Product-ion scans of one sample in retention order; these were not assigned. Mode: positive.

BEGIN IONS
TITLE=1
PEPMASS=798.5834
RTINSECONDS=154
391.2867 100
798.5797 35
149.0194 21
261.1436 8
408.3141 5
167.0360 5
279.1612 2
END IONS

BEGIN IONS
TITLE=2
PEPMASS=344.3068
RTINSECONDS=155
327.0777 100
327.0089 58
98.9849 29
250.9996 20
174.9916 20
344.3063 12
327.2065 9
215.0285 5
152.0595 3
133.0842 3
233.0298 3
153.0709 3
168.0561 2
80.9723 2
END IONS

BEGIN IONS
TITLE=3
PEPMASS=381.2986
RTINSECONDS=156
172.9426 100
381.3020 72
214.9902 62
260.9577 48
216.9349 25
216.9681 23
260.9160 22
320.9670 21
172.9806 18
154.9345 17
258.9428 13
233.0320 12
214.9557 12
215.0240 12
320.9272 11
216.9218 10
260.9009 10
128.9524 7
240.9828 5
127.0832 4
112.9205 4
364.3208 4
END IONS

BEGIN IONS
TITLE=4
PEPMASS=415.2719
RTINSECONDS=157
415.2731 100
190.9111 12
354.8877 7
327.0434 7
88.1121 5
294.9266 5
276.8990 5
256.9808 4
172.8999 4
354.9515 4
354.9336 3
232.9113 3
89.1170 2
END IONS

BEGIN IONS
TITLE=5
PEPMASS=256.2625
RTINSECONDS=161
256.2637 100
239.1479 35
163.0755 11
133.0865 5
195.9532 4
89.0602 4
127.0848 3
105.0351 3
154.9779 3
177.1115 2
113.9510 2
155.0849 2
88.0790 2
196.0747 1
214.1572 1
85.0411 1
127.0505 1
113.9890 1
57.0720 1
59.0515 1
END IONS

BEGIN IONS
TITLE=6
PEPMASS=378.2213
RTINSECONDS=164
378.2219 100
257.9675 13
256.9653 12
182.0957 7
279.0991 4
318.0302 3
363.1976 3
317.0287 3
257.9218 2
317.8918 2
258.1374 1
100.1136 1
297.0085 1
277.1859 1
213.9462 1
181.0883 1
317.9220 1
279.0877 1
201.0427 1
196.9491 1
END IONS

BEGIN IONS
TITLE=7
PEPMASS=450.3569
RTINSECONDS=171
59.0623 100
285.9978 27
88.1154 15
60.0646 9
60.0816 7
END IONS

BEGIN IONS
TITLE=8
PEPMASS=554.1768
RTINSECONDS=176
371.1003 100
355.0700 60
554.1766 38
266.9977 24
223.0653 23
281.0502 20
207.0321 15
537.1500 11
519.1418 6
297.0801 5
491.9328 3
73.0490 3
445.1248 3
341.0178 2
END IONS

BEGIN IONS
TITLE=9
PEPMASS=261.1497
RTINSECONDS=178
98.9742 100
159.0005 34
220.0696 31
200.9720 29
99.9795 27
244.1185 16
200.9329 7
END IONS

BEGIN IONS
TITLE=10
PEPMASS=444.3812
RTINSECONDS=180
427.3077 100
315.1812 62
444.3838 42
310.2113 17
277.2167 13
427.3701 10
309.2117 10
165.0919 9
209.1164 8
233.1894 8
340.0205 6
121.0669 5
59.0634 4
100.1103 4
271.1625 4
89.0661 4
217.9610 4
73.0310 3
175.9246 3
59.0732 3
315.2021 3
133.0833 3
END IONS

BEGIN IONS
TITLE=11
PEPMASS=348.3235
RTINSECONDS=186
331.0058 100
98.9856 69
176.9891 56
348.3273 39
330.9951 37
254.9931 37
252.9953 26
174.9889 21
113.0658 17
313.2326 11
294.9258 4
100.1123 4
97.0643 4
88.1143 3
196.1730 3
288.1288 2
END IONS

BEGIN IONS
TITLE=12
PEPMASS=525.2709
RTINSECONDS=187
465.2492 100
525.2637 50
391.2065 13
213.0060 8
194.9946 7
391.2204 6
465.2881 3
END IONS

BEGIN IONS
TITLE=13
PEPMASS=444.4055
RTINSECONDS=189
310.2147 100
427.3048 63
309.2109 52
315.1790 44
444.3992 35
384.2516 26
121.0647 14
100.1134 12
399.2220 8
57.0728 2
END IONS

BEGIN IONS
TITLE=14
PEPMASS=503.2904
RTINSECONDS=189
443.2667 100
309.2072 52
503.2959 44
END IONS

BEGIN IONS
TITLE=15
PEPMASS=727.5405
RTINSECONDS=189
727.5388 100
653.4944 41
635.4974 40
309.2096 30
401.2537 18
383.2621 10
667.5275 6
635.4599 6
667.5001 3
END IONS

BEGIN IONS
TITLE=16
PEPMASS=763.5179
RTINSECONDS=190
763.5196 100
309.2079 51
727.5413 50
383.2532 42
690.4578 40
635.5014 31
401.2612 29
653.5062 24
727.5610 21
309.2217 9
635.4884 8
419.2053 6
635.4706 4
END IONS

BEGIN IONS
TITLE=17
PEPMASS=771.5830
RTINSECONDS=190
427.2772 100
771.5869 78
711.5678 60
427.2974 16
385.2780 16
637.5128 15
427.3168 12
711.5402 11
711.6011 11
175.0434 11
619.5131 5
427.2351 4
END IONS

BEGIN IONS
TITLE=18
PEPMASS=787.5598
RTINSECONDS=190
787.5601 100
443.2623 92
727.5354 39
309.2087 28
383.2502 10
635.4963 9
653.5022 7
401.2466 6
367.2819 4
441.8576 3
END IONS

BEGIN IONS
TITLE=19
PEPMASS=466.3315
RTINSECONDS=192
466.3307 100
421.2726 14
169.0180 2
112.9992 1
END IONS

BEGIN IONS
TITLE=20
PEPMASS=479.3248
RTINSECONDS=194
479.3270 100
88.1125 66
89.1160 16
59.0631 8
59.0688 8
88.0747 2
END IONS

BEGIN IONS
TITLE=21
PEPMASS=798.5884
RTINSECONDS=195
391.2827 100
798.5949 23
149.0231 16
408.3161 9
167.0358 7
261.1512 6
279.1577 4
413.2668 4
221.1727 2
END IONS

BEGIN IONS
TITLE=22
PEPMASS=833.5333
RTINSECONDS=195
443.2535 100
413.2632 23
489.2446 2
END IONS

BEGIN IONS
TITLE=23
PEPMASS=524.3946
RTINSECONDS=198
489.0599 100
489.0418 45
198.0888 41
400.9795 36
86.0975 25
104.1049 18
103.1308 18
END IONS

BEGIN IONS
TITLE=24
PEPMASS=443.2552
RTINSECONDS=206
443.2545 100
339.0062 27
408.2618 7
172.9793 5
198.9645 2
216.8668 1
END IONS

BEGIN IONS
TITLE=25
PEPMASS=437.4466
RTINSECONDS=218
392.2881 100
149.0237 53
256.9626 45
150.0262 23
88.1124 16
377.1967 10
167.0330 9
437.4431 6
317.0289 6
391.2939 3
262.1483 3
113.1328 3
84.0837 2
168.0341 2
280.1634 2
END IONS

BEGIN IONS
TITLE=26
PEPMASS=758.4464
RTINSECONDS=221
758.4457 100
88.1131 7
281.0507 5
503.1107 4
END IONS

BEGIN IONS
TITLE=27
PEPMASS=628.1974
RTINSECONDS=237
371.1011 100
355.0679 78
628.1924 72
445.1198 33
267.0010 24
281.0483 23
223.0633 21
341.0240 17
429.0940 14
593.1538 14
207.0318 12
445.8826 6
297.0916 5
611.1830 5
191.0059 4
221.0800 3
567.9907 3
568.1034 2
73.0525 2
END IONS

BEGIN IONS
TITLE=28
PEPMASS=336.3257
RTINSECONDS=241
336.3302 100
319.3094 31
294.1839 17
149.0256 16
253.1596 16
100.1136 15
294.1505 14
301.1658 12
301.2834 12
88.1090 9
301.1475 9
83.0879 8
215.9529 7
151.0917 4
150.0215 4
150.0336 4
55.0544 2
END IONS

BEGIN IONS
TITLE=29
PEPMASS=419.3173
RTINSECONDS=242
419.3206 100
358.9903 47
149.0264 44
298.9448 24
192.9334 19
347.1288 17
271.0081 15
237.8894 14
400.8929 14
280.9222 11
216.9517 10
167.0318 9
88.1145 9
275.1692 8
154.9607 6
358.9415 4
358.9655 4
71.0845 4
257.0008 4
194.8931 3
END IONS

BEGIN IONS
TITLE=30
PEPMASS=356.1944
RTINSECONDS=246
227.1273 100
356.1892 79
339.2521 22
283.1798 18
121.0652 13
165.0891 12
209.1165 10
89.0619 9
311.1736 8
205.1109 7
339.3052 5
177.1146 5
88.1130 4
319.8755 4
295.9504 4
295.9346 2
128.9489 2
57.0707 2
END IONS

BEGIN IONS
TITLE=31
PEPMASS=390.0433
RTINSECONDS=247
311.2925 100
373.3226 65
373.3410 60
372.3174 14
355.2838 10
167.0276 9
279.1600 9
216.9017 8
71.0882 6
260.9060 6
149.0200 4
269.9460 3
216.9474 3
181.0516 2
END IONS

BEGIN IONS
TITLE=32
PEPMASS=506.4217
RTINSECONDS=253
506.4213 100
88.1126 42
116.1418 16
116.1044 8
102.1292 2
END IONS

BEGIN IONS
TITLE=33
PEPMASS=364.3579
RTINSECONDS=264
364.3576 100
84.0796 5
98.9805 4
243.9974 3
123.0831 2
67.0565 2
END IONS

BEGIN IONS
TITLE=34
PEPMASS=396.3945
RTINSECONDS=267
396.3921 100
59.0625 74
171.9202 7
88.1126 7
361.1843 5
185.1551 4
169.9089 4
338.3418 4
351.3524 4
379.2106 3
379.3005 3
295.1852 3
284.1739 3
281.1555 3
275.9660 3
253.0531 3
229.9624 3
352.0970 2
333.9465 2
313.1840 2
102.1324 2
172.0340 2
149.0249 2
323.2282 2
143.1533 2
END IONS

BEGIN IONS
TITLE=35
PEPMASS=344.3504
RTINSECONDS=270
327.0769 100
344.3509 87
327.0096 33
327.2019 22
251.0025 15
98.9849 13
174.9914 10
215.0230 10
153.0716 7
233.0441 6
251.0420 3
END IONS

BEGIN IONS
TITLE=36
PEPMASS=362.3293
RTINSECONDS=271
362.3285 100
241.9924 26
98.9759 6
164.0743 5
END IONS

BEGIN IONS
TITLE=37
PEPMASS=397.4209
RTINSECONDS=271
59.0629 100
285.1653 87
397.4251 68
216.9464 25
88.1129 24
173.0508 23
END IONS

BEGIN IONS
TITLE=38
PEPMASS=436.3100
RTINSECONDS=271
376.2795 100
391.2771 59
149.0233 49
436.3065 44
419.3133 15
98.9731 7
167.0253 6
END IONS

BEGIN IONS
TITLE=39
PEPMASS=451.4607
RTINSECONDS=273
59.0632 100
391.2637 64
350.1745 48
102.1283 37
391.0761 32
60.0824 27
392.2912 25
389.2425 25
387.2393 25
364.3544 25
88.1100 24
330.9089 23
391.1110 19
331.0052 18
88.1154 17
114.0952 15
241.0665 15
221.0584 14
392.2353 13
287.0077 11
368.1753 6
60.0580 5
60.0657 5
END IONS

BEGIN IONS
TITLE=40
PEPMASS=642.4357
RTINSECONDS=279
642.4347 100
505.3517 89
385.2945 76
487.3429 54
625.4240 49
582.2759 36
239.2332 26
625.3989 14
505.3262 12
111.0445 11
522.2414 10
503.3293 7
413.2670 7
105.0676 6
252.1705 5
582.0204 3
367.2792 2
END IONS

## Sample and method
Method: QTOF positive mode
Run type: standard
Material: lipid standards
Data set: Metabolomics Workbench ST000777 - GNPS - Metabolic Adaptations to Chronic and Acute Exercise in Overweight Adults (ATX-Study) preliminary data
Keywords: Metabolomics Workbench, ST000777, MS analysis
